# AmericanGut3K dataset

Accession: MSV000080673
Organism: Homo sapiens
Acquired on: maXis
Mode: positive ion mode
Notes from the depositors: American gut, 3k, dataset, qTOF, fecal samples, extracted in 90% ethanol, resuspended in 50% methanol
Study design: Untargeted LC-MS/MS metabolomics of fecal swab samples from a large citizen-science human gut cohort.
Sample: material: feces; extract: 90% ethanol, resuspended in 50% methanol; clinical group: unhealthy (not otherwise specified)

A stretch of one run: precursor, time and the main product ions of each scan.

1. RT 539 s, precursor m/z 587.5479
strong (>30%): 587.5453
medium (5-30%): 87.0491 101.0976 115.1280 133.1057 137.0565 311.2817 405.1945 531.2462 584.3889 584.4337 584.5800 585.3963 586.0465
weak (<5%): 146.0886 227.1997 233.1674 585.4539

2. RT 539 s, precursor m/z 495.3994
strong (>30%): 98.9839
medium (5-30%): 87.0442 100.9870 115.0763 116.9967 171.0200 241.1590 267.1048 267.1728 268.1867 435.3567 435.9181 453.3123 457.3335 463.7596 493.3948 493.5487
weak (<5%): 254.2384

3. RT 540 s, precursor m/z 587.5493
strong (>30%): 587.5542
medium (5-30%): 81.0284 87.0422 200.1280 214.1317 243.1559 293.2099 306.1467 368.2790 397.3561 532.2590 568.1544 584.3914 585.3896 585.4437
weak (<5%): 135.1197 199.1700 584.9093

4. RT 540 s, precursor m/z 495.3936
strong (>30%): 98.9847
medium (5-30%): 116.9947 267.1779 435.3550 457.3495 493.5208
weak (<5%): 86.1054 87.0475 98.9565 99.0203 169.2004 227.1966 239.1130 239.2475 266.9471 438.3810 453.3226 493.2246

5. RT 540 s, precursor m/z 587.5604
strong (>30%): 587.5517
medium (5-30%): 75.0445 143.0641 195.1440 228.1346 410.3159 585.4392 585.9302
weak (<5%): 99.0794 146.0898 154.1230 203.1807 204.1514 215.1675 233.1832 283.2638 528.3071 584.4089

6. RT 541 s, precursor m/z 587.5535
strong (>30%): 587.5510
medium (5-30%): 107.0849 114.1370 116.0776 144.0957 233.1480 247.8357 255.2407 311.2872 354.9331 558.0124 583.4257 585.3999 585.4791
weak (<5%): 98.9837 142.0913 531.2148 541.4794

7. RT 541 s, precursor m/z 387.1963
strong (>30%): 385.2761 387.2015
medium (5-30%): 133.0859 225.0474 242.1029 283.1639 312.2499 319.2139 321.3156 323.0992 326.0230 343.1998 368.1868 385.1384 385.2119

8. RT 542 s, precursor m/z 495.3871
strong (>30%): 98.9850 435.3596
medium (5-30%): 100.9890 116.9967 184.0440 199.1417 228.2160 256.2437 267.1669 268.1693 339.2826 436.3631 437.3794 457.3314 492.5612 492.6877 492.7726 493.5532

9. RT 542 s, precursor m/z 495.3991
strong (>30%): 98.9840
medium (5-30%): 87.0454 100.9851 116.9960 267.1718 435.3557 436.3569 453.3589 457.3493 493.5186
weak (<5%): 87.0200 324.7966 329.1600 381.1580 436.3957 437.2204 437.3102 493.2227

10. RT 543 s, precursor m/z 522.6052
strong (>30%): 87.0582 177.1400 183.1796 190.8799 190.9020 191.9033 265.1633 283.2606 301.0604
medium (5-30%): 148.0316 168.0607 237.8637 264.2757 371.2392 416.0477 463.2694 507.4056 520.5609

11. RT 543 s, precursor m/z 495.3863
strong (>30%): 98.9847
medium (5-30%): 267.1691 435.3641 436.3633 457.3454
weak (<5%): 80.9726 87.0421 99.1168 100.9893 116.9960 118.9896 121.1012 303.0814 329.1325 415.2426 453.3399 476.0072 493.2871

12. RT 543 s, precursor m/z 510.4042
strong (>30%): 508.5465
medium (5-30%): 97.9229 284.2944 510.4046
weak (<5%): 90.9822 113.1331 116.1044 123.1214 168.9244 215.1643 240.2483 256.2667 264.2768 267.1807 283.2754 286.2986 309.3260 465.3811

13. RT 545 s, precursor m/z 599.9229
strong (>30%): 87.0450 227.2026 255.2323 599.9250
medium (5-30%): 115.0750 199.9231 213.0050 224.1486 227.1676 228.1946 240.2486 329.2282 333.1853 343.1896 354.3510 378.2246 557.2393 597.4216

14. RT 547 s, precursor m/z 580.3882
strong (>30%): 580.3859
medium (5-30%): 115.0771 117.0908 123.1155 147.1182 186.1230 215.1482 227.2038 228.2024 245.1650 255.2341 281.2498 282.2769 310.3066 312.2948 577.5280 577.9050 578.4012

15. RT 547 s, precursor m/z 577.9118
strong (>30%): 87.0413 88.0497 115.0761 117.0919 175.1337 227.2016 233.1740 253.2495 255.2328 282.2751 296.2596 562.4355 575.3771
medium (5-30%): 186.1243 234.1823 331.2228 459.4541 576.4086

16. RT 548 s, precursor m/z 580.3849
strong (>30%): 580.3914
medium (5-30%): 87.0450 101.0970 117.0934 174.1416 227.2012 228.8107 244.1621 248.1673 255.2339 257.2437 282.2814 325.3050 527.4777 569.3797 577.3883 577.9220 578.4224

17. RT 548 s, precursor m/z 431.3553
strong (>30%): 98.9840
medium (5-30%): 116.9956 123.0804 151.0695 161.0640 163.0777 187.1129 221.1510 267.1775 429.2845 431.3546
weak (<5%): 86.1043 165.0179 207.1388 223.1324 353.2331 414.3195 415.2075

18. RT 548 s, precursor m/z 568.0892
strong (>30%): 282.2806 310.3107 565.5673 566.5733
medium (5-30%): 117.0900 281.2952 283.2838 299.3069 309.3268 311.3153 327.3390
weak (<5%): 175.1329 271.8701 282.2205 291.2130 300.3032 312.3136 565.3529

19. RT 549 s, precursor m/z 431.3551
strong (>30%): 98.9851 431.3495
medium (5-30%): 116.9967 165.0843 166.0573 167.0665 175.0782 203.1095 221.1168 267.1777 429.2762
weak (<5%): 97.0961 119.1376 137.0623 177.0861 192.1451 217.1988 233.1618

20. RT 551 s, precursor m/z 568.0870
strong (>30%): 282.2793 310.3128 565.5652
medium (5-30%): 117.0889 233.1755 281.2955 283.2854 299.3051 300.3127 309.3259 311.3153 327.3381 566.5690
weak (<5%): 175.1339 284.2901 311.2728 328.3404 565.3394

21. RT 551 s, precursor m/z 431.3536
strong (>30%): 98.9845 431.3544
medium (5-30%): 151.0749 167.0702 193.0833 267.1712 429.2810
weak (<5%): 82.9514 89.0599 97.1051 98.0214 116.9954 149.0593 176.0813 213.1643 236.8210 429.3595 429.4020

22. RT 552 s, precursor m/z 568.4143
strong (>30%): 282.2803 310.3121 565.5677
medium (5-30%): 175.1331 281.2956 283.2846 299.3086 309.3259 311.3132 327.3377 565.3351 566.5665
weak (<5%): 117.0903 166.1247 282.2310 284.2853 300.3124 566.5086

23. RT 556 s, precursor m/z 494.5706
strong (>30%): 98.9836 435.3644 494.5692
medium (5-30%): 80.9781 87.0462 118.9991 157.1237 191.0435 267.1723 269.1750 311.3770 436.3653 437.3811 478.5159
weak (<5%): 191.1798 282.2766 436.4069 492.5508

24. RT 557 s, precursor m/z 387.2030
strong (>30%): 385.2558 387.1996
medium (5-30%): 195.1729 223.1173 338.3469 339.3136 339.3400 341.2006 343.7628 371.0909 385.2898 385.3930

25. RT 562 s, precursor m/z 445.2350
strong (>30%): 443.3298
medium (5-30%): 87.0401 117.0919 121.0633 125.1344 148.0922 167.0574 267.2363 295.1910 302.2968 311.2526 364.3149 397.4218 399.2332 404.9591 435.1590

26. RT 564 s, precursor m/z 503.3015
strong (>30%): 227.1973 265.1559 295.1029 394.0480 415.2164 458.2473 475.4073 501.2882 501.3742 501.4534

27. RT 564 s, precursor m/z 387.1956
strong (>30%): 387.1989
medium (5-30%): 177.1624 210.0210 297.0686 312.8985 341.1954 344.7711 371.2249 372.2303 384.2755 385.2338 385.2737 385.3399
weak (<5%): 300.1507 342.1786

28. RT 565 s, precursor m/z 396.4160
strong (>30%): 396.4207
medium (5-30%): 89.0642 144.1375 152.0995 284.2917
weak (<5%): 200.2049 243.2788 270.2843 379.3135 380.3350 394.2168

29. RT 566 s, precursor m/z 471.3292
strong (>30%): 471.3268
medium (5-30%): 126.0878 338.2456 468.3521 468.4827 469.2003 469.2954 469.7486

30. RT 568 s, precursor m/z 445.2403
strong (>30%): 443.3307 445.2384
medium (5-30%): 168.0642 233.1748 312.2159 341.2005 347.2773 353.2253 399.2249 400.2343 403.2044 425.2934 425.8222 431.0898

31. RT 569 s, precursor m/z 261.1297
strong (>30%): 261.1310
medium (5-30%): 189.1014 231.0249 246.0504
weak (<5%): 147.0849 160.9633 202.0766 217.1332 220.1698 259.2838

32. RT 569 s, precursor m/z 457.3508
strong (>30%): 223.1232 271.1441 289.1566 352.3655 411.2374 411.2747 437.4070 454.3067 454.5150 455.0077 455.3413 455.7201

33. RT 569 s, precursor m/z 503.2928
strong (>30%): 126.1290 273.7185 400.2330 501.2997 501.3529
medium (5-30%): 109.1054 178.1167 314.2225 334.8946 341.1747 457.2617 458.2691 461.2238 463.2408 500.4008 500.4340

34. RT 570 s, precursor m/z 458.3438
strong (>30%): 97.0382 187.0409 315.1848 376.1368 411.2691 458.3416
medium (5-30%): 86.0581 121.0145 189.1295 194.0625 221.1315 239.1156 311.2938 455.3984

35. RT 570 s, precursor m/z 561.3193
strong (>30%): 310.3102 559.3810
medium (5-30%): 112.0852 124.0861 148.1264 264.2625 282.2269 282.2812 284.2919 321.3098 327.3360 439.3720 440.3342 470.5009 515.3264 557.8314 558.3699 559.5164

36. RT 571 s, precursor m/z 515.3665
strong (>30%): 87.0478 98.9799 131.0672 233.1814 244.1623 254.2852 286.8557 290.8277 325.1602 391.7618 436.3586 469.3152 489.2714 512.2597 512.2932 512.3845 513.3387 513.5287

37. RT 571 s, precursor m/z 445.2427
strong (>30%): 443.3318 445.2399
medium (5-30%): 89.0595 91.0598 93.0675 117.0950 133.0838 183.1764 205.1084 229.1578 305.1944 398.8728 399.2160 425.0604 427.3067 442.3542 443.2605 443.3006

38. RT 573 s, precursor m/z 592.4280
strong (>30%): 117.0954 145.0845 175.1310 229.9261 233.1588 255.9292 283.2684 290.2104 291.2216 310.3106 311.2756 311.3126 427.1205 501.2347 558.5586 589.4221 589.5521 590.3690

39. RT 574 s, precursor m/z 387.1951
strong (>30%): 385.2567 387.1966
medium (5-30%): 121.0657 133.0856 176.0831 313.2104 341.1960 371.2322 373.0167 385.3004 385.3505
weak (<5%): 117.1001 366.9024

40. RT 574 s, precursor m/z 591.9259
strong (>30%): 81.0368 87.0424 310.3112 588.3907 589.3675 589.7517
medium (5-30%): 80.9476 115.0765 117.0848 211.9203 227.1860 230.2075 270.2503 309.3305 311.3172 375.1927 576.5942 591.9310

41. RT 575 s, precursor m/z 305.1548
strong (>30%): 305.1554
medium (5-30%): 80.9514 91.0563 143.0863 303.1879

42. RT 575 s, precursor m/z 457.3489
strong (>30%): 98.9825 124.0710 152.9858 162.1357 224.1242 290.8255 296.3191 397.0509 431.2215 454.5080 455.3348 455.4723

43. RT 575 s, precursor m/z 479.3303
strong (>30%): 98.9839 435.3637 479.3232
medium (5-30%): 80.9739 124.9398 141.0909 228.2345 242.2899 256.2667 257.2733 267.1698 311.1360 332.2972 350.2935 436.3542 459.2914 465.3869 476.3059

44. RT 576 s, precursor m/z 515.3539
strong (>30%): 515.3517
medium (5-30%): 98.9839 246.1848 508.5833 512.3921 513.3463
weak (<5%): 133.0846 181.1232 190.8951 201.1707 203.1193 205.1089 220.9257 285.1841 291.8191 336.8062 497.4325 501.5078

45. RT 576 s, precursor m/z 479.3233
strong (>30%): 98.9852 479.3223
medium (5-30%): 89.0637 124.9359 176.0987 256.2650 257.2634 267.1741 311.2803 313.8895 333.1786 432.3598 435.3553 465.3777 466.3551 476.3076 477.2652 477.3111

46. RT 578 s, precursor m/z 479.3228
strong (>30%): 98.9851 479.3296
medium (5-30%): 85.1034 116.9954 256.2674 257.2705 267.1720 435.3577 460.2838 476.4136 477.3090
weak (<5%): 124.9369 228.2652 268.1806 284.2879 464.1118 471.9728 476.3003

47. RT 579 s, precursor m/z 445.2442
strong (>30%): 443.2977 443.3339 445.2413
medium (5-30%): 206.8971 295.1852 341.1747 359.0399 399.2495 400.2430 429.2291 437.9939 442.2869 442.4507 443.1931 443.2591

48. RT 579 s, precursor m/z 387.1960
strong (>30%): 387.1991
medium (5-30%): 338.3459 341.1968 371.2285 385.2202 385.2550 385.2964
weak (<5%): 133.1025 208.0017 223.0632 283.1402 342.1931 369.2777

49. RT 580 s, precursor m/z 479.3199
strong (>30%): 98.9843 479.3252
medium (5-30%): 111.1184 228.2351 267.1723 268.1781 283.1795 311.1348 435.3611
weak (<5%): 124.9376 140.0111 141.0186 310.3014 329.2937 436.3580 437.3433 467.1178 477.3179

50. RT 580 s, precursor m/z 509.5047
strong (>30%): 282.2773 509.4990
medium (5-30%): 113.1345 161.0843 205.1094 253.2629 254.2486 255.2516 256.2513 272.2793 281.2972 283.1740 290.7877 299.3038 310.3141 405.0060 492.4547 507.3309

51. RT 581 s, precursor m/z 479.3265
strong (>30%): 98.9848 479.3227
medium (5-30%): 116.9949 171.0188 256.2638 267.1762 393.2963 436.3647 475.1324
weak (<5%): 100.9893 124.9382 125.0929 257.2685 268.1785 311.1380 312.1509 312.3303 382.1674

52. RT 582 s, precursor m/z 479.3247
strong (>30%): 98.9849 435.3615 479.3221
medium (5-30%): 89.0619 116.9853 137.1398 179.0653 254.2521 267.1874 268.1733 269.6975 326.3456 346.3131 459.2841 463.4229 476.2903 477.2870
weak (<5%): 100.9850

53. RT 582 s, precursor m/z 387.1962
strong (>30%): 387.2003
medium (5-30%): 223.0993 229.0319 253.2402 341.1797 385.2594
weak (<5%): 385.2989

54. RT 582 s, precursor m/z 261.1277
strong (>30%): 261.1314
medium (5-30%): 90.9752 233.9005
weak (<5%): 101.0209 147.0839 244.0880

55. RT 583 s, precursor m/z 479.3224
strong (>30%): 98.9842 267.1722
medium (5-30%): 116.9936 157.1215 198.1455 283.1747 311.1374 314.1564 323.1934 387.2186 435.3527 476.2904
weak (<5%): 87.0450 124.9407 256.2639 268.1837 458.3752 472.1760

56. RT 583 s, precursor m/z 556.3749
strong (>30%): 87.0458 554.4360
medium (5-30%): 95.0846 124.0901 158.8847 175.1336 183.2109 205.0992 221.0967 281.2689 286.8835 300.2737 328.1966 393.1882 427.2989 466.0381 553.2827 553.3573

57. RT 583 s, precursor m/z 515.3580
strong (>30%): 515.3587
medium (5-30%): 190.9067 191.9021 284.2823 495.3398 513.3538
weak (<5%): 222.0712 233.1772 353.2346 428.2725 435.3570 471.2856 512.4266 512.5137

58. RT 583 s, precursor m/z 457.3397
strong (>30%): 457.3394
medium (5-30%): 225.1349 289.1602 417.8093 455.3413
weak (<5%): 171.0156 172.0138 290.1499 412.2655 415.1442 454.3252 455.1926 455.4262

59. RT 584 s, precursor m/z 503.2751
strong (>30%): 503.2807
medium (5-30%): 147.0937 330.2403 395.1558 409.1081 445.1204 457.2801 459.2852 501.2509 501.3255
weak (<5%): 399.2315 458.2778

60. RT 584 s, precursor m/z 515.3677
strong (>30%): 144.0797 170.7915 179.1039 190.1111 209.9246 236.8796 281.0031 329.2149 424.3517 428.6665 429.4258 453.2494 467.3584 471.2801 512.8324 513.3375
medium (5-30%): 432.2378 457.3486

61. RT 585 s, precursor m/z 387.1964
strong (>30%): 385.2597 387.1999
medium (5-30%): 371.2327 385.2956
weak (<5%): 89.0592 103.0774 166.0887 184.8902 226.0418 268.0578 277.1291 295.2041 316.7258 317.2014 327.2785

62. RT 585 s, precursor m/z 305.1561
strong (>30%): 305.1574
medium (5-30%): 199.1795 212.2376 239.0501 288.2676 303.1027 303.1367

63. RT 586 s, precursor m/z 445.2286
strong (>30%): 399.2372 443.3296
medium (5-30%): 80.9489 99.0849 161.1315 169.0706 221.1165 301.1496 337.9953 341.1869 400.2504 442.2836

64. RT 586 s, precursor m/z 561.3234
strong (>30%): 559.3812 561.3291
medium (5-30%): 124.0906 282.2767 310.3110 327.3387 457.2821 515.3293 558.3622 559.5146
weak (<5%): 115.1129 187.1567 255.2381 371.2229 399.0634 496.2847 516.3153 528.9177

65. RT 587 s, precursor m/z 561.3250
strong (>30%): 559.3764 561.3246
medium (5-30%): 124.0845 253.0414 282.2841 310.3107 336.9906 457.2331 516.3223 559.4788 559.5171
weak (<5%): 99.0778 255.1530 281.2961 284.2894 394.2116 547.5549 559.0024

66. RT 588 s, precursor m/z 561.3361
strong (>30%): 559.3884 559.5207
medium (5-30%): 97.0988 109.0637 124.0749 124.0906 161.0805 215.1677 247.1623 282.2780 445.2560 457.2774 500.0711 504.1937 513.3243 558.4082 558.4846 559.3077

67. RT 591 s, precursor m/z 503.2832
strong (>30%): 503.2878
medium (5-30%): 229.1834 317.2434 417.1703 457.2701 473.4697 501.3396 501.4291
weak (<5%): 171.0155 223.0907 337.0286 368.3545 381.3058 401.2390 458.2789 466.3587 501.1804

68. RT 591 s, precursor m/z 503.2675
strong (>30%): 96.9191 171.0762 205.1362 361.3417 404.4484 422.4728 457.2870 458.2790 460.3499 460.8499 485.3389 500.3799 501.3580
medium (5-30%): 286.8138 415.2346

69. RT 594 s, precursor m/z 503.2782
strong (>30%): 503.2800
medium (5-30%): 457.2793 500.3585 501.2373 501.3163
weak (<5%): 118.0958 197.1147 422.3464 457.0401 458.2752 500.2167 500.3083

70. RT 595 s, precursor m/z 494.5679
strong (>30%): 494.5690
medium (5-30%): 87.0418 98.9855 154.9963 158.9642 171.0169 259.1146 267.1713 284.2406 318.7892 322.0065 337.7925 353.1656 477.3446 489.8378
weak (<5%): 284.1631 435.3513 453.3294

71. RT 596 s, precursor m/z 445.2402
strong (>30%): 443.3033 443.3324 445.2400
medium (5-30%): 206.1399 341.1938
weak (<5%): 90.9779 107.9711 175.0853 311.3014 356.0014 399.2391 400.2538 405.9454 443.2455

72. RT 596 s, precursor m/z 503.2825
strong (>30%): 503.2846
medium (5-30%): 217.1564 229.9486 335.8409 375.2367 457.2376 457.2910 459.2748 499.9606 500.3970 501.3235
weak (<5%): 338.1087 432.9987 447.2775 457.9762 458.2949 486.0320 501.4594

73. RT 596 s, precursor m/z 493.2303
strong (>30%): 98.9549 98.9832 133.1011 187.0402 199.1280 244.8205 257.1488 267.1762 279.1435 283.1751 317.1712 336.2563 407.8908 410.9668 435.3692 487.7943 491.1901 491.3041

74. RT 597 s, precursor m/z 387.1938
strong (>30%): 387.1932
medium (5-30%): 79.0530 90.9803 168.0707 341.1989 371.2018 385.2578
